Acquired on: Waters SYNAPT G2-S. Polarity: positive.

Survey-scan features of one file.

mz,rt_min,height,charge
305.1559,10.81,5.1e2,-
225.1598,10.81,3.6e2,-
233.1620,10.81,3.4e2,-
311.1794,10.87,8.8e2,-
359.1237,10.87,7.0e2,-
309.1888,10.87,4.5e2,-
176.1068,10.87,4.1e2,-
293.1340,10.87,3.5e2,-
122.9808,10.87,3.3e2,-
311.2041,10.87,2.9e2,-
250.1288,10.95,8.9e2,-
139.0505,10.95,8.7e2,-
195.1129,10.95,5.9e2,-
111.0916,10.95,5.0e2,-
441.2950,10.95,4.5e2,-
229.1164,10.95,4.5e2,-
307.1996,10.95,4.3e2,-
225.1948,10.95,3.6e2,-
180.9974,11.01,7.3e2,-
688.1853,11.01,6.4e2,-
323.1951,11.01,6.1e2,-
346.3096,11.01,6.0e2,-
310.1486,11.07,9.2e2,-
401.0674,11.07,8.1e2,-
326.9648,11.07,7.2e2,-
221.0845,11.07,6.9e2,-
248.1619,11.07,6.4e2,-
537.1662,11.07,6.0e2,-
251.0446,11.07,4.9e2,-
146.9802,11.07,4.1e2,-
220.9897,11.07,3.8e2,-
231.2509,11.07,3.7e2,-
200.1374,11.07,3.3e2,-
520.3275,11.07,3.2e2,-
327.2005,11.15,9.3e2,-
209.1649,11.15,7.8e2,-
751.2354,11.15,6.9e2,1
306.3074,11.15,5.3e2,-
297.0457,11.15,3.9e2,-
182.0811,11.21,4.1e2,-
